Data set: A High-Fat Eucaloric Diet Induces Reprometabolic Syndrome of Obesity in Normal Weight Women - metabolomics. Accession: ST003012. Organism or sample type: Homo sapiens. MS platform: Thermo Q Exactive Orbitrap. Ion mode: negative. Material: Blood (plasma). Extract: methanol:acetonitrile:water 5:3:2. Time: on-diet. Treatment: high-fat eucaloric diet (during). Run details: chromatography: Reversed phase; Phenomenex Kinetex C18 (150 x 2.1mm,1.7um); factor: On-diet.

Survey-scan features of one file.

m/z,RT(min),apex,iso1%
241.039,1.74,1.9e5,-
299.071,1.74,1.8e5,-
309.026,1.74,8.6e4,-
116.049,1.74,8.1e4,-
293.052,1.74,8.0e4,-
315.182,1.74,6.6e4,-
301.060,1.74,6.6e4,-
164.071,1.74,4.1e4,-
311.666,1.75,2.2e5,-
262.621,1.75,1.2e5,-
185.074,1.75,1.1e5,-
539.250,1.75,1.0e5,-
385.170,1.75,1.0e5,-
247.137,1.75,8.7e4,-
227.129,1.75,7.7e4,-
120.019,1.75,5.7e4,-
541.266,1.75,5.7e4,-
182.056,1.75,4.5e4,-
156.077,1.75,3.8e4,-
79.956,1.75,2.9e4,-
107.024,1.75,3.1e5,-
159.113,1.75,2.7e5,-
228.160,1.75,2.5e5,-
125.034,1.75,2.5e5,-
131.081,1.75,2.5e5,-
288.620,1.75,2.3e5,-
241.092,1.75,2.2e5,-
241.145,1.75,2.1e5,-
111.019,1.75,2.0e5,-
121.039,1.75,2.0e5,-
108.019,1.75,1.9e5,-
140.045,1.75,1.5e5,-
200.923,1.75,1.4e5,-
174.954,1.75,1.3e5,-
210.913,1.75,1.3e5,-
152.046,1.75,1.2e5,-
98.035,1.75,1.2e5,-
164.046,1.75,1.2e5,-
129.029,1.75,1.1e5,-
166.061,1.75,1.1e5,-
101.034,1.75,1.1e5,-
201.113,1.75,1.0e5,-
206.929,1.75,9.9e4,-
255.160,1.75,9.8e4,-
123.019,1.75,9.6e4,-
138.030,1.75,8.9e4,-
151.050,1.75,8.5e4,-
235.974,1.75,8.5e4,-
112.039,1.75,8.4e4,-
160.051,1.75,7.6e4,-
204.913,1.75,7.4e4,-
132.922,1.75,7.4e4,-
157.061,1.75,7.1e4,-
126.030,1.75,6.8e4,-
183.102,1.75,6.8e4,-
193.073,1.75,6.6e4,-
137.046,1.75,6.5e4,-
112.050,1.75,6.0e4,-
151.062,1.75,5.8e4,-
205.073,1.75,5.3e4,-
67.029,1.75,5.0e4,-
211.060,1.75,5.0e4,-
259.028,1.75,4.9e4,-
221.958,1.75,4.8e4,-
166.936,1.75,4.7e4,-
257.925,1.75,4.6e4,-
192.077,1.75,4.5e4,-
214.939,1.75,4.4e4,-
191.057,1.75,4.4e4,-
253.145,1.75,4.4e4,-
190.073,1.75,4.2e4,-
177.967,1.75,4.2e4,-
249.080,1.75,4.2e4,-
174.067,1.75,4.1e4,-
278.902,1.75,3.9e4,-
117.066,1.75,3.7e4,-
274.917,1.75,3.5e4,-
176.046,1.75,3.4e4,-
84.021,1.75,3.3e4,-
190.062,1.75,3.1e4,-
236.971,1.75,3.0e4,-
104.953,1.75,3.0e4,-
250.906,1.75,3.0e4,-
165.041,1.75,2.9e4,-
171.102,1.76,3.8e5,10
148.051,1.76,3.1e5,-
383.154,1.76,2.5e5,-
267.124,1.76,2.1e5,-
171.048,1.76,2.0e5,-
218.950,1.76,1.6e5,-
141.127,1.76,1.4e5,-
175.062,1.76,1.4e5,-
261.153,1.76,1.2e5,-
119.024,1.76,1.2e5,-
149.046,1.76,1.1e5,-
150.946,1.76,1.0e5,-
133.040,1.76,9.6e4,-
177.078,1.76,9.0e4,-
104.024,1.76,8.3e4,-
189.078,1.76,8.3e4,-
313.120,1.76,8.2e4,-
234.976,1.76,8.1e4,-
169.061,1.76,7.7e4,-
81.044,1.76,6.3e4,-
202.073,1.76,5.9e4,-
94.040,1.76,5.2e4,-
84.019,1.76,4.6e4,-
79.029,1.76,4.3e4,-
124.039,1.76,3.9e4,-
153.066,1.76,3.9e4,-
259.155,1.76,3.5e4,-
201.078,1.76,3.4e4,-
90.008,1.76,3.4e4,-
94.028,1.77,5.5e4,-
197.118,1.77,4.9e4,-
169.123,1.77,4.1e4,-
115.029,1.77,2.8e4,-
281.139,1.77,2.7e4,-
413.201,1.77,2.1e5,-
240.161,1.77,9.3e4,-
237.062,1.77,6.5e4,-
116.961,1.77,5.8e4,-
256.628,1.77,5.7e4,-
255.108,1.77,3.8e4,-
176.983,1.78,3.8e5,-
152.977,1.78,2.5e5,-
298.943,1.78,2.4e5,-
95.979,1.78,2.4e5,-
154.946,1.78,2.3e5,-
244.908,1.78,2.2e5,-
246.905,1.78,2.1e5,-
163.062,1.78,1.9e5,-
186.055,1.78,1.9e5,-
100.984,1.78,1.7e5,-
173.957,1.78,1.7e5,-
514.285,1.78,1.7e5,40
184.949,1.78,1.5e5,-
141.091,1.78,1.5e5,-
257.176,1.78,1.3e5,-
275.169,1.78,1.2e5,-
190.954,1.78,1.2e5,-
156.000,1.78,1.0e5,-
156.954,1.78,9.8e4,-
283.192,1.78,9.4e4,-
195.086,1.78,9.1e4,-
125.071,1.78,9.1e4,-
511.292,1.78,8.9e4,-
415.218,1.78,8.6e4,-
253.057,1.78,7.9e4,-
512.269,1.78,7.8e4,-
465.250,1.78,7.6e4,-
152.938,1.78,6.7e4,-
235.046,1.78,6.2e4,-
232.925,1.78,5.8e4,-
183.138,1.78,5.0e4,-
150.961,1.78,4.9e4,-
126.055,1.78,4.9e4,-
113.071,1.78,4.8e4,-
251.096,1.78,4.6e4,-
232.966,1.78,4.6e4,-
313.078,1.78,4.4e4,-
168.077,1.78,4.2e4,-
299.063,1.78,4.1e4,-
142.982,1.78,3.9e4,-
189.058,1.78,3.8e4,-
76.969,1.78,3.1e5,-
199.134,1.78,3.0e5,12
240.945,1.78,1.7e5,-
167.019,1.78,1.7e5,-
96.976,1.78,1.4e5,-
156.920,1.78,1.2e5,-
194.940,1.78,1.2e5,-
163.967,1.78,8.7e4,-
254.961,1.78,8.0e4,-
116.922,1.78,7.9e4,-
232.979,1.78,7.0e4,-
178.902,1.78,6.7e4,-
222.872,1.78,6.3e4,-
171.077,1.78,6.0e4,-
211.134,1.78,5.5e4,-
192.082,1.78,4.5e4,-
200.104,1.78,4.2e4,-
191.093,1.78,4.0e4,-
111.044,1.78,4.0e4,-
180.077,1.78,4.0e4,-
111.007,1.78,3.6e4,-
122.966,1.78,3.5e4,-
286.938,1.78,3.5e4,-
204.970,1.78,3.4e4,-
273.171,1.78,3.4e4,-
112.998,1.78,3.1e4,-
168.972,1.78,3.0e4,-
495.297,1.79,2.1e5,33
446.292,1.79,1.7e5,-
230.955,1.79,6.5e4,-
123.979,1.79,5.0e4,-
194.876,1.79,3.9e4,-
269.176,1.79,3.7e4,-
244.971,1.79,3.6e4,-
188.939,1.79,3.3e4,-
148.039,1.79,3.3e5,-
227.041,1.79,3.2e5,-
213.149,1.79,2.0e5,-
169.159,1.79,1.7e5,-
159.084,1.79,1.4e5,-
282.208,1.79,1.3e5,-
213.025,1.79,1.3e5,-
289.184,1.79,9.8e4,-
507.223,1.79,9.0e4,-
249.153,1.79,8.5e4,-
206.897,1.79,8.2e4,-
347.226,1.79,7.2e4,-
294.620,1.79,6.9e4,-
197.154,1.79,5.5e4,-
211.170,1.79,5.1e4,-
253.108,1.79,5.0e4,-
198.965,1.79,4.4e4,-
255.073,1.79,4.3e4,-
158.126,1.79,4.0e4,-
245.176,1.79,3.1e4,-
89.023,1.80,3.6e5,-
87.007,1.80,2.8e5,-
235.101,1.80,2.2e5,-
227.165,1.80,1.5e5,-
183.175,1.80,1.3e5,-
269.132,1.80,1.2e5,-
470.289,1.80,9.3e4,-
516.295,1.80,8.8e4,-
395.190,1.81,1.3e5,-
229.181,1.81,1.3e5,-
167.107,1.81,6.9e4,-
108.044,1.81,5.4e4,-
193.090,1.81,4.8e4,-
219.088,1.81,4.2e4,-
548.233,1.81,3.7e4,-
171.138,1.81,4.2e5,9
157.068,1.81,3.1e5,-
447.135,1.81,2.5e5,-
161.063,1.81,1.1e5,-
412.967,1.81,1.1e5,-
241.181,1.81,1.0e5,-
221.085,1.81,9.7e4,-
197.191,1.81,9.0e4,-
303.200,1.81,6.9e4,-
158.118,1.81,6.3e4,-
141.985,1.81,4.8e4,-
93.000,1.82,1.2e5,-
481.281,1.82,1.0e5,-
253.112,1.82,5.2e4,-
177.095,1.82,2.6e5,-
241.057,1.82,1.2e5,-
243.197,1.82,9.7e4,-
113.023,1.82,7.9e4,-
211.206,1.82,5.9e4,-
116.079,1.82,4.5e4,-
118.917,1.83,1.5e5,-
138.909,1.83,1.5e5,-
162.055,1.83,9.7e4,-
343.995,1.83,9.5e4,-
217.062,1.83,9.5e4,-
255.196,1.83,7.7e4,-
272.884,1.83,7.0e4,-
156.998,1.83,6.5e4,-
192.911,1.83,6.2e4,-
136.039,1.83,5.1e4,-
317.216,1.83,4.8e4,-
287.063,1.83,4.8e4,-
108.005,1.83,4.5e4,-
159.102,1.83,4.1e4,-
128.071,1.83,3.8e4,-
175.079,1.83,4.3e5,-
135.970,1.83,3.8e5,-
237.116,1.83,1.9e5,-
163.079,1.83,1.5e5,-
216.853,1.83,1.2e5,-
85.028,1.83,9.6e4,-
190.050,1.83,9.4e4,-
348.001,1.83,7.6e4,-
176.071,1.83,5.0e4,-
115.039,1.84,2.9e5,-
353.032,1.84,2.5e5,-
136.891,1.84,2.4e5,-
72.008,1.84,2.1e5,-
195.905,1.84,1.8e5,-
434.991,1.84,1.3e5,-
423.028,1.84,1.1e5,-
355.029,1.84,1.0e5,-
277.034,1.84,1.0e5,-
155.082,1.84,9.5e4,-
225.222,1.84,7.4e4,-
263.132,1.84,6.8e4,-
74.989,1.84,6.5e4,-
343.063,1.84,6.5e4,-
256.847,1.84,5.7e4,-
285.208,1.84,4.2e4,-
101.059,1.85,3.2e5,-
143.070,1.85,1.5e5,-
380.051,1.85,1.0e5,-
249.116,1.85,5.6e4,-
227.129,1.85,3.9e4,-
223.101,1.85,3.0e5,-
329.047,1.85,1.7e5,-
134.957,1.85,1.4e5,-
416.981,1.85,9.5e4,-
331.249,1.85,4.4e4,-
381.048,1.86,4.1e5,21
343.140,1.86,3.2e5,-
357.156,1.86,2.7e5,-
436.989,1.86,2.1e5,-
174.055,1.86,1.8e5,-
383.006,1.86,1.8e5,-
91.002,1.86,1.7e5,-
184.915,1.86,1.6e5,-
329.234,1.86,1.0e5,-
108.055,1.86,8.7e4,-
397.076,1.86,8.2e4,-
378.996,1.86,8.0e4,-
122.023,1.86,7.7e4,-
223.046,1.86,7.6e4,-
136.990,1.86,7.4e4,-
122.974,1.86,6.7e4,-
313.239,1.86,6.5e4,-
391.027,1.86,6.2e4,-
257.212,1.86,6.0e4,-
80.024,1.86,6.0e4,-
98.043,1.86,5.0e4,-
507.157,1.86,4.7e4,-
297.135,1.86,4.0e5,-
521.119,1.86,1.8e5,42
162.019,1.86,1.3e5,-
209.085,1.86,1.1e5,-
269.212,1.86,1.0e5,-
426.999,1.86,7.9e4,-
303.092,1.86,7.8e4,-
389.014,1.86,7.5e4,-
149.060,1.86,7.0e4,-
137.023,1.86,5.7e4,-
271.192,1.86,5.3e4,-
143.020,1.86,4.1e4,-
129.055,1.87,3.3e5,-
321.027,1.87,3.3e5,-
375.053,1.87,3.0e5,-
215.165,1.87,2.7e5,-
505.233,1.87,2.4e5,-
323.039,1.87,2.4e5,-
367.087,1.87,2.3e5,-
357.014,1.87,2.3e5,-
381.103,1.87,2.2e5,-
353.071,1.87,2.0e5,-
537.239,1.87,2.0e5,-
223.064,1.87,1.7e5,-
71.271,1.87,1.6e5,-
100.039,1.87,1.6e5,-
74.775,1.87,1.5e5,-
435.019,1.87,1.2e5,-
282.084,1.87,1.2e5,-
142.050,1.87,1.1e5,-
155.070,1.87,1.1e5,-
389.069,1.87,1.1e5,-
268.072,1.87,9.8e4,-
397.022,1.87,9.7e4,-
289.077,1.87,9.3e4,-
198.931,1.87,8.7e4,-
383.061,1.87,8.6e4,-
309.153,1.87,8.4e4,-
489.148,1.87,8.2e4,-
65.141,1.87,7.8e4,-
223.020,1.87,7.6e4,-
571.096,1.87,6.8e4,-
134.071,1.87,6.7e4,-
413.190,1.87,6.4e4,-
111.044,1.87,5.5e4,-
132.899,1.87,4.9e4,-
167.071,1.87,4.5e4,-
125.054,1.87,4.3e4,-
281.089,1.87,3.9e5,-
128.034,1.87,2.6e5,-
71.012,1.87,2.2e5,-
219.041,1.87,1.8e5,-
780.416,1.87,1.6e5,-
517.269,1.87,1.4e5,-
243.078,1.87,1.1e5,-
243.072,1.87,1.1e5,-
794.432,1.87,9.8e4,-
337.055,1.87,9.8e4,-
289.084,1.87,9.0e4,-
347.047,1.87,8.0e4,-
409.236,1.87,7.5e4,-
66.643,1.87,7.2e4,-
327.094,1.87,7.2e4,-
303.101,1.87,6.6e4,-
99.044,1.87,5.9e4,-
608.357,1.87,5.3e4,-
450.994,1.87,5.2e4,-
425.131,1.88,3.1e5,36
76.968,1.88,2.1e5,-
101.023,1.88,2.0e5,-
185.154,1.88,1.6e5,-
100.003,1.88,1.0e5,-
103.039,1.88,9.5e4,-
